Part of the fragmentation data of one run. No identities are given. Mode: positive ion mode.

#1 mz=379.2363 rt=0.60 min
Peak m/z	Relative
280.0098	52
265.0302	52
251.0886	98
250.0838	475
233.0798	95
233.0529	37
232.1200	50
232.0751	999
222.0910	60
207.0786	92
206.0907	37
205.0832	160
204.0789	206
203.0573	40
182.0971	88
179.0891	55
178.0778	62
106.0360	50
105.0846	52
105.0321	248
105.0171	53
104.0532	47

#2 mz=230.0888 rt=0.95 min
Peak m/z	Relative
204.0798	55
203.0687	149
184.0859	79
177.0669	77
171.0219	86
153.0455	194
151.0392	999
123.0496	67
108.0214	189
105.0328	288
95.0493	314

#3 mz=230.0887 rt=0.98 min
Peak m/z	Relative
203.0753	66
193.0190	50
176.0624	33
168.0535	42
152.0388	35
151.0395	999
137.0616	54
136.0119	57
123.0455	53
110.0142	47
105.0335	113
95.0492	112
77.0376	59

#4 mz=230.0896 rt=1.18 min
Peak m/z	Relative
203.0769	75
159.9640	57
153.0453	44
152.0419	102
151.0389	999
148.0856	64
127.0557	64
123.0407	57
108.0222	60
105.0786	55
105.0331	250
95.0480	159

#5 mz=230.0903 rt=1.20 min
Peak m/z	Relative
230.0894	69
216.9145	58
153.9589	69
153.0460	76
152.0396	231
151.0396	999
151.0154	106
143.0736	78
136.0191	78
127.0580	74
108.0200	168
106.0352	51
105.0338	166
105.0154	76
95.0487	215
77.0385	62

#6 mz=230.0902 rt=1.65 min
Peak m/z	Relative
203.0764	54
181.9199	64
176.0587	60
152.0417	70
151.0387	999
145.0263	66
135.1147	70
123.0782	70
119.0206	64
108.0209	64
105.0338	272
102.0629	66
96.0540	64
95.0748	64
95.0488	208
90.0497	60
77.0393	90

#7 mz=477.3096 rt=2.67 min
Peak m/z	Relative
475.1196	157
459.2825	394
437.0413	146
305.0766	168
286.0672	160
267.1566	226
265.0833	139
263.1436	135
238.0360	131
237.1037	153
225.0927	128
221.1152	135
218.0690	135
211.0759	204
206.0556	150
181.0513	255
177.1130	124
134.0950	211
133.0867	999
127.0736	168
89.0612	569
78.0459	128

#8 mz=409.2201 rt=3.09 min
Peak m/z	Relative
409.2177	999
407.2039	281
392.2105	81
391.2123	220
389.2051	122
365.2339	113
319.1267	76
272.2037	81
263.0794	111
260.1539	79
260.0865	92
245.0744	79
209.1168	87
191.0510	74
183.1465	76
181.0477	74
159.0682	74
158.8121	74
108.0862	74
99.0435	74
95.0882	92
85.0562	79

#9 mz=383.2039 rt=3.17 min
Peak m/z	Relative
383.2044	147
381.2230	77
381.1829	102
365.1901	62
255.1581	57
235.0981	52
233.1509	52
219.0701	52
209.1199	86
205.1293	76
200.2427	61
198.0928	54
184.1544	96
183.1493	999
181.0489	83
171.1182	58
162.0815	57
157.1398	161
156.1378	653
149.1005	52
145.0982	67
137.0638	55

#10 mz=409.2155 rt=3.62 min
Peak m/z	Relative
409.2176	204
407.2028	417
391.2031	103
317.1525	95
294.1419	98
293.1383	327
273.0789	109
251.1247	999
233.1136	152
223.0734	98
209.1434	95
207.0983	166
184.0751	234
165.0962	106
163.1120	144
161.0952	109
153.0873	133
146.1075	93
145.1031	152
123.0423	114
107.0867	106
99.0794	142

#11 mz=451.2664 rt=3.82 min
Peak m/z	Relative
451.2618	999
449.2505	472
449.2165	142
433.2493	122
393.2278	165
333.2087	140
290.7139	107
267.1548	97
265.1438	117
233.1120	110
223.0970	102
219.1379	100
219.0966	97
209.1163	130
196.1133	110
189.1233	87
189.0910	97
151.0414	167
143.0806	100
133.1012	102
114.0611	105
93.0660	92

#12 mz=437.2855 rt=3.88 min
Peak m/z	Relative
437.2875	999
435.2722	299
435.2345	266
419.2828	158
417.2073	113
403.2742	119
378.2308	131
332.1100	90
253.1042	80
249.0683	78
248.0134	92
240.1084	78
224.0918	90
213.1276	115
205.1242	78
197.0795	110
183.0337	83
175.1132	96
163.1151	80
155.0753	78
141.0927	92
139.0222	80

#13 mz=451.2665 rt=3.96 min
Peak m/z	Relative
451.2668	999
449.2491	489
433.2527	145
431.2304	111
393.2254	166
391.2158	125
336.1870	97
335.1837	337
279.1542	120
252.1312	92
249.1064	99
245.1408	99
231.1369	95
227.1307	92
217.1448	88
209.0807	129
165.0940	122
156.0090	88
135.0776	108
133.1060	92
109.1032	85
109.0658	150

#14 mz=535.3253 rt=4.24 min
Peak m/z	Relative
535.3224	999
533.3083	240
532.2919	92
517.2889	113
480.2714	111
476.2603	79
459.2715	86
419.2378	111
419.1979	79
378.0051	86
377.1899	92
351.2242	86
337.2057	77
321.2226	84
292.1725	86
269.1899	75
267.1592	163
178.1205	117
131.0469	79
127.0804	90
121.1007	86
115.0758	75

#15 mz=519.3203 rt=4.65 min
Peak m/z	Relative
517.3027	881
517.2888	935
503.3301	494
501.3159	440
467.5054	494
461.2230	537
453.2430	419
405.1826	462
401.2339	419
365.1878	462
333.1711	494
263.1183	559
245.1419	634
231.2221	408
227.1143	430
226.1508	408
213.1126	730
209.1537	473
153.0911	730
131.0488	569
125.0960	999
105.0686	655

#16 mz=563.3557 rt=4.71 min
Peak m/z	Relative
563.3574	999
561.3383	203
547.3546	157
489.2966	78
447.2723	275
419.2491	127
368.1580	76
350.1357	76
337.1995	89
317.1755	93
295.1827	89
295.1573	99
249.1451	97
247.0517	83
227.1273	76
184.0698	83
163.1103	102
159.1145	93
119.0924	83
113.0753	89
107.0846	108
102.0691	76

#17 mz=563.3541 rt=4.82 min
Peak m/z	Relative
563.3542	999
561.3344	429
561.2821	126
507.3740	116
448.2751	179
447.2738	162
445.2832	112
445.2548	126
397.2319	121
396.0562	102
388.2365	114
387.2082	107
361.2361	112
349.2113	99
335.1666	143
302.1999	114
245.1520	133
227.1278	112
192.1070	104
189.1128	175
111.0820	133
109.1003	114

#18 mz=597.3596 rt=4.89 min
Peak m/z	Relative
597.3568	999
595.3463	335
595.2914	102
594.3279	87
579.3499	160
551.2943	92
545.3832	85
477.2995	100
449.1559	85
437.2289	105
353.2319	105
265.1471	136
249.1123	143
221.1550	131
197.1103	85
170.0701	109
164.1059	85
163.0817	143
153.0927	143
147.1154	102
135.0805	122
93.0680	92

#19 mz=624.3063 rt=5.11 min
Peak m/z	Relative
624.3082	124
622.0292	999
621.3932	40
558.0166	78
541.0118	35
540.0042	233
477.9937	110
475.9965	38
439.2261	36
437.2136	63
435.1986	113
415.9632	36
413.9757	41
393.9709	62
329.9592	36
269.9382	65
245.9338	36
235.1316	47
227.1290	34
209.0785	43
125.9934	35
107.0867	48

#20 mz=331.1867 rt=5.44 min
Peak m/z	Relative
329.1999	157
299.0576	88
295.2319	83
270.2706	98
270.2365	83
269.2688	306
268.2633	999
259.0859	81
231.1794	86
228.0742	86
227.0198	93
226.0426	179
225.0449	193
212.2621	81
207.0336	118
198.8925	86
178.0329	88
167.0323	81
149.0639	103
121.1016	88
111.1198	78
107.0866	98

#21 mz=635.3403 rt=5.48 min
Peak m/z	Relative
635.3417	999
633.3702	197
599.3466	59
475.2326	147
451.2113	66
448.2321	69
447.2291	263
409.2190	119
409.1795	61
399.2348	74
283.2586	57
250.1106	109
249.1448	57
249.1084	236
241.1449	61
227.1266	153
225.0695	57
193.0843	67
189.1137	97
185.1141	57
137.0965	79
105.0684	84

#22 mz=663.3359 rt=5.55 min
Peak m/z	Relative
663.3359	999
547.3489	62
476.2304	114
475.2294	331
471.2590	82
437.2132	244
407.2504	68
373.1964	75
335.1712	74
289.1784	65
273.1485	78
250.1211	72
249.1120	339
227.1280	89
215.1472	87
189.1135	94
185.1334	61
184.0730	192
183.1053	62
173.1120	72
149.0957	58
137.0571	65

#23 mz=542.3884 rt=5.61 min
Peak m/z	Relative
540.3937	54
491.3854	52
388.1699	47
339.1624	53
327.2037	47
285.0177	49
259.1672	47
244.0777	48
200.1730	265
199.1693	999
197.1216	47
181.1273	52
157.1044	58
156.1137	48
151.1166	48
149.0993	78
147.1154	47
136.0363	45
131.0968	49
125.0975	106
121.1023	45
99.0794	82

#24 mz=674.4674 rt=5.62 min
Peak m/z	Relative
674.4764	72
536.2952	61
447.2801	67
435.2494	66
410.3355	62
397.2178	109
361.1987	59
353.2083	74
342.2185	59
335.2605	64
256.1391	93
241.1266	61
227.1216	72
205.1259	75
200.1713	165
199.1690	999
189.1104	91
147.0817	59
135.1235	131
133.0849	131
102.0932	59
95.0846	75

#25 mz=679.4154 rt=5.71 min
Peak m/z	Relative
679.4178	999
677.3998	183
676.3338	53
663.3796	79
493.2415	44
489.3155	45
444.2484	46
397.2145	47
381.1813	47
331.3629	48
319.2295	68
307.1906	51
303.1598	44
291.1935	136
284.2884	48
231.1007	43
227.1243	102
203.1426	63
184.0748	142
157.0905	41
121.0995	43
107.0818	44

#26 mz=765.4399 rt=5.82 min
Peak m/z	Relative
765.4376	999
763.5495	105
763.4328	159
762.4578	162
673.4614	94
619.2743	124
577.3295	283
512.5960	116
488.5249	113
437.2101	280
423.2723	100
415.2244	154
408.1442	121
332.6587	102
312.0664	94
227.1261	232
214.0330	94
189.1125	154
184.0726	100
143.1052	97
133.1016	116
97.1005	94

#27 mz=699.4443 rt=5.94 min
Peak m/z	Relative
699.4431	999
697.3903	134
605.4245	81
393.2625	69
391.2439	61
391.2143	97
389.2285	102
387.2505	67
370.2405	59
361.2401	61
333.1412	123
319.2945	73
293.2068	70
284.2951	64
242.1401	67
227.1307	73
166.0942	56
141.0513	57
135.0800	85
133.0578	56
125.0920	56
107.0887	61

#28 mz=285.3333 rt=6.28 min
Peak m/z	Relative
285.3317	818
248.1578	301
217.1967	275
140.1069	258
135.1148	267
135.0443	999
130.9985	275
109.0659	344
91.0560	344

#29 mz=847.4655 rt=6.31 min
Peak m/z	Relative
847.4631	999
845.4897	39
686.4269	47
685.3929	44
659.3637	79
591.2382	101
525.2569	37
484.3734	63
377.2735	46
314.2724	75
313.2757	53
311.1488	38
265.1506	37
247.1438	42
246.1389	42
245.1401	82
228.1314	93
227.1265	105
189.1123	64
184.0744	66
162.1349	40
99.0457	43

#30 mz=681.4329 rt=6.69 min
Peak m/z	Relative
681.4333	999
679.4179	103
665.4052	43
585.3336	43
525.3615	40
521.3505	36
512.7759	36
493.3245	62
457.2264	47
423.3087	34
349.2149	37
345.3146	34
321.2381	56
254.1033	35
227.1158	36
191.1808	56
189.1086	45
167.0991	49
165.0973	33
137.0994	36
133.0670	63
132.0948	40

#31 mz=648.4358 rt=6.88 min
Peak m/z	Relative
648.4346	999
646.3921	87
444.3071	96
441.2883	96
435.3279	103
401.2748	122
399.2397	87
359.2118	108
311.2609	92
284.2645	287
283.2631	620
270.3118	134
259.1340	89
257.2403	106
230.1963	110
219.2058	120
211.1610	118
185.1262	87
169.1157	87
151.1132	136
137.0499	99
133.0934	99

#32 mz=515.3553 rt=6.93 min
Peak m/z	Relative
515.3553	999
513.3575	105
398.7959	70
391.2205	49
339.2614	46
303.1842	103
301.1557	45
285.1656	58
279.1645	49
269.0561	55
251.1218	46
233.1579	49
213.1646	46
207.1149	46
203.1788	96
197.0853	46
185.1223	55
181.0991	45
179.1404	48
175.1563	48
152.9721	46
107.0908	45

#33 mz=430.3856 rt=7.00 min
Peak m/z	Relative
430.3844	109
326.3369	21
325.3297	116
324.3241	43
316.1776	57
313.3008	41
312.2966	166
311.2939	999
310.2747	38
305.3026	36
277.0652	32
217.1847	31
181.1250	39
179.1067	28
163.1506	34
151.1522	46
132.0901	31
125.0946	35
105.0725	38
85.0274	58

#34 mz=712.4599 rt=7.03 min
Peak m/z	Relative
595.3348	81
459.2870	62
403.2982	66
377.2201	70
313.2993	53
312.2959	193
311.2938	999
283.2643	73
281.2466	74
239.1538	50
227.1323	50
221.1406	86
199.0928	59
189.1158	51
177.1132	244
158.9631	56
133.0835	169
131.0728	90
117.0912	57
107.0838	59
102.0681	100
89.0593	120

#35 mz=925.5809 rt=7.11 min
Peak m/z	Relative
923.5586	68
652.3876	55
617.4274	90
616.4274	478
615.4214	999
539.3106	59
435.2851	72
395.3679	60
353.1894	57
334.1485	124
333.1447	682
317.1772	59
312.2946	129
311.2936	210
223.1349	95
221.1370	70
211.0933	66
210.1176	55
177.1146	62
157.0805	59
133.0862	128
117.0916	103

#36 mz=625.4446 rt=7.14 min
Peak m/z	Relative
625.4539	288
623.0303	594
622.0246	999
558.0172	174
438.3543	147
437.3391	214
419.3330	157
411.3575	216
393.9690	162
312.2965	154
311.2933	589
283.2028	166
255.1780	171
241.1599	184
229.1578	291
217.1261	157
215.1407	179
173.1323	169
143.0868	179
135.0778	152
125.0963	236
91.0528	157

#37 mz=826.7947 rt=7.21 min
Peak m/z	Relative
467.3318	564
466.3278	132
465.3083	179
464.3468	149
464.3083	129
463.3034	160
411.3587	171
385.2011	182
384.1917	330
368.0228	270
351.0331	162
350.0118	201
312.2948	385
311.2948	732
251.0930	209
250.0859	256
232.0750	999
184.0742	171
177.1109	162
153.0903	173
139.0762	165
99.0456	160

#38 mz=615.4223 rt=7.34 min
Peak m/z	Relative
615.4227	999
613.4023	121
612.4043	128
458.2924	88
385.7405	83
375.2024	85
319.1884	150
318.2098	79
317.1746	384
311.3004	119
284.2680	83
283.2716	90
265.1772	88
253.1103	79
245.1488	85
223.0077	92
203.0527	402
187.1478	85
175.1297	90
157.0854	108
131.0849	79
122.0683	97

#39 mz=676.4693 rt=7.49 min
Peak m/z	Relative
676.4658	930
674.4406	277
658.4501	213
616.3821	193
453.2918	203
377.3006	267
377.1956	188
311.2946	999
309.2779	227
283.2637	213
253.2503	188
227.1273	272
197.1205	222
184.0748	312
179.1108	322
155.0680	188
153.0904	188
135.1155	237
135.0821	188
102.0671	188
97.0620	183
81.0799	218

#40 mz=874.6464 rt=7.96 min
Peak m/z	Relative
874.6537	79
872.5628	75
871.6389	71
871.5360	72
742.0983	63
737.8891	63
451.3422	75
421.2384	88
372.2081	66
312.2973	173
311.2937	999
284.2700	165
283.2628	631
282.1907	64
265.2495	72
229.0228	68
225.1127	82
201.1109	72
181.1984	64
177.1115	141
168.1037	77
133.0850	220

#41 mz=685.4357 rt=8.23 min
Peak m/z	Relative
685.4354	999
665.4539	24
653.4637	26
609.3964	30
553.3323	23
509.3808	37
483.3651	39
415.2300	39
397.2231	28
387.2378	28
312.3000	47
311.2941	88
284.2661	40
283.2636	97
227.1271	156
221.1418	23
213.1126	25
189.1133	52
177.1090	31
171.1016	29
133.0832	32
125.0978	27

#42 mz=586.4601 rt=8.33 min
Peak m/z	Relative
583.3929	365
549.4110	400
497.3229	330
433.3266	391
333.1659	973
331.1817	426
312.1858	400
307.1834	426
293.1736	999
290.2017	348
283.2635	426
239.2175	382
216.1385	391
196.1074	408
195.1008	695
185.1331	443
167.1063	417
149.0971	452
137.0949	504
135.1194	321
121.1008	469
109.1008	313

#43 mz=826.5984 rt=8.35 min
Peak m/z	Relative
826.5883	180
823.5927	167
492.3757	90
489.3487	137
483.3677	156
439.2647	90
426.3502	88
421.2459	131
335.1831	88
312.2983	251
311.2928	780
283.2610	999
237.1220	118
227.1296	105
221.1397	122
179.1053	131
177.1095	124
165.1160	129
162.1050	124
159.1179	150
133.0857	96
124.0817	146

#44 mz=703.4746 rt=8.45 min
Peak m/z	Relative
703.4773	999
701.4964	161
543.3652	135
512.4071	109
497.3809	130
447.2393	165
419.2453	109
397.2271	122
383.2074	104
377.2215	115
345.2097	115
311.2922	310
307.2587	113
283.2635	204
277.1455	102
267.1220	128
249.1106	313
227.1271	165
213.1126	100
203.1267	102
189.1180	139
98.1027	130

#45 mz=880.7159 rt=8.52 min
Peak m/z	Relative
880.7092	105
877.5923	56
492.3843	32
472.3736	30
470.3697	186
469.3670	464
453.3600	50
452.4163	31
452.3575	339
451.3542	999
312.2989	138
311.2950	578
309.2812	47
297.2796	56
284.2674	35
283.2651	188
255.2317	133
228.2057	113
227.2010	725
183.1149	34
177.1126	38
159.1178	30

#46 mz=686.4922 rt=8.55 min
Peak m/z	Relative
686.4907	999
629.4591	147
576.3477	158
433.2139	299
431.2733	135
429.2523	143
403.2464	416
403.2122	168
387.2525	176
385.2245	185
339.3269	156
311.2968	625
308.1455	138
283.2617	314
267.1204	135
262.1423	149
251.0935	149
227.1292	230
205.0933	168
157.1192	143
151.0840	203
149.0980	143

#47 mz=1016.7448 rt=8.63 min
Peak m/z	Relative
1016.7457	95
311.2927	49
271.2272	41
256.2314	23
255.2316	143
228.2042	129
227.2008	999
199.1692	74

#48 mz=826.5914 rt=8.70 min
Peak m/z	Relative
823.5820	111
823.4534	96
520.3900	102
517.3787	153
507.4046	100
421.2393	107
355.2764	96
329.1562	170
312.2972	428
311.2931	999
279.2370	129
233.1167	98
227.1304	170
193.1099	102
193.0823	98
177.1096	100
176.1004	105
171.1024	105
153.0917	94
139.0722	96
133.0860	209
124.0853	96

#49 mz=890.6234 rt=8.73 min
Peak m/z	Relative
890.6227	999
888.6542	41
888.6093	22
887.6711	49
887.6044	20
886.6656	36
633.3672	20
473.3635	21
399.2971	19
312.2988	66
311.2942	170
283.2626	30
257.2364	19
255.2322	32
247.1735	25
229.2061	80
228.2036	211
227.2002	326
205.1219	20
199.1701	43
175.1113	26
133.0868	25

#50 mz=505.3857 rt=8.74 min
Peak m/z	Relative
505.3835	999
503.3750	39
503.3215	38
503.2734	89
457.2803	58
444.2062	51
377.1976	34
359.3008	53
352.1795	60
314.8477	51
307.1462	58
277.1436	55
227.1990	57
199.1677	55
177.1331	51
172.0674	53
168.0374	53
151.0372	60

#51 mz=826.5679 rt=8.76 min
Peak m/z	Relative
824.5945	135
823.6039	156
537.3389	75
499.3310	79
465.3510	86
421.2432	87
416.8566	87
413.2608	84
405.2931	80
377.2005	82
312.3335	112
312.3003	229
311.2928	999
310.2871	94
309.2762	84
283.2630	122
228.2061	185
227.2012	621
177.1128	86
117.0922	96
89.0574	110
87.0461	77

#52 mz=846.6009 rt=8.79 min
Peak m/z	Relative
846.5991	999
845.0878	77
844.6921	38
844.5797	128
843.5769	52
673.5134	36
631.4456	36
549.2632	33
531.4047	33
463.2463	45
431.3864	33
336.1625	33
312.2991	61
311.2951	253
283.2647	116
233.1125	51
229.2048	95
228.2027	169
227.2003	235
199.1732	39
197.1134	32
165.0925	42

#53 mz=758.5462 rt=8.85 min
Peak m/z	Relative
758.5477	999
756.6061	14
557.3640	13
283.2672	14
229.2054	29
228.2046	90
227.1996	74

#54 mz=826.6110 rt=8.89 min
Peak m/z	Relative
824.6676	120
824.5952	100
823.6248	100
657.4854	102
559.7866	93
477.3224	95
463.3813	93
463.3513	91
439.2185	89
421.2430	102
377.2167	127
319.1672	100
312.2960	223
311.2955	999
311.2125	91
309.2853	143
283.2626	220
221.1490	109
197.0828	91
177.1088	127
146.0958	104
113.0589	98

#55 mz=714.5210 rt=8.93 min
Peak m/z	Relative
714.5209	999
712.5960	89
711.5677	107
431.2781	73
431.2133	76
429.2595	79
417.2288	84
404.2435	71
403.2466	193
401.2259	128
375.2168	73
361.2397	71
311.2906	165
307.2587	73
285.2711	91
284.2603	115
283.2631	139
279.2308	68
267.0869	94
209.1349	81
149.0982	83
101.0717	97

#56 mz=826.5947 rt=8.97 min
Peak m/z	Relative
824.6495	101
824.5540	172
823.6185	147
823.5586	137
764.5787	165
569.3362	117
543.3464	114
513.3137	99
377.2185	129
353.8976	104
313.2960	122
312.2985	210
311.2942	999
283.2628	276
274.1432	117
239.1099	104
177.1134	104
165.0859	137
161.0894	104
147.1011	99
133.0852	256
87.0460	167

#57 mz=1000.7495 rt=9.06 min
Peak m/z	Relative
1000.7462	223
998.7081	69
997.7328	44
939.6136	53
359.2818	48
359.2002	49
311.2983	81
309.2774	43
299.2589	44
284.2650	90
283.2618	300
283.2225	44
257.2405	40
256.2353	94
255.2326	748
228.2029	129
227.1998	999
199.1684	300
177.1167	51
127.0758	43
121.1009	53
87.0402	48

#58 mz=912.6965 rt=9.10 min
Peak m/z	Relative
912.6954	182
299.2570	23
283.2640	34
256.2350	151
255.2319	999
228.2039	118
227.2006	948
199.1698	42

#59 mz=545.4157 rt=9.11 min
Peak m/z	Relative
545.4181	453
543.4054	44
415.3282	38
264.1682	49
263.3117	35
263.1625	157
262.1482	39
261.1443	108
255.1345	37
251.1308	74
235.1300	96
234.1170	220
233.1141	999
223.1239	58
206.1557	36
199.0666	40
197.1829	37
193.1241	36
193.0853	43
159.1112	48
121.1013	34
118.0860	37

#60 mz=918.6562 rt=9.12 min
Peak m/z	Relative
918.6544	999
916.6155	106
915.6646	50
914.6955	32
856.5767	28
633.4213	23
391.2674	20
339.1364	24
329.1263	24
314.1748	34
312.2948	55
311.2930	176
295.2646	22
284.2693	53
283.2642	142
281.2469	28
257.2391	57
256.2345	71
255.2311	124
228.2038	89
227.1996	105
200.1729	26

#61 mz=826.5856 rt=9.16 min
Peak m/z	Relative
824.6451	136
824.5859	28
823.5691	21
823.5186	23
571.3580	22
352.1752	29
334.1641	45
316.1594	36
312.2996	54
311.2953	194
306.1764	22
283.2631	45
257.2379	55
256.2351	191
255.2321	999
253.2121	26
229.2081	26
228.2048	170
227.2005	940
199.1718	36

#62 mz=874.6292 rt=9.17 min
Peak m/z	Relative
874.6287	999
873.0704	62
872.6445	55
872.5743	91
871.6099	88
870.6775	37
419.2323	45
341.1567	41
312.2974	84
311.2971	186
310.2826	38
309.2781	38
284.2672	99
283.2642	133
257.2312	40
256.2308	67
255.2331	77
228.2009	105
227.2008	82
210.1149	43
181.1017	38
133.0844	45

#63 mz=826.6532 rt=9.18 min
Peak m/z	Relative
824.6445	97
311.2951	31
283.2641	34
257.2388	21
256.2356	192
255.2325	969
228.2047	161
227.2014	999
199.1698	44

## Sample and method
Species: Homo sapiens
Instrument: maXis
Sample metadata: material: face skin swab; method: reverse phase C18, ESI positive, maXis Impact HD; extract: methanol 100%; treatment: immunosuppressant therapy after organ transplant; clinical group: transplant recipients, chronic illness; time: lab visit; side: Left
Project: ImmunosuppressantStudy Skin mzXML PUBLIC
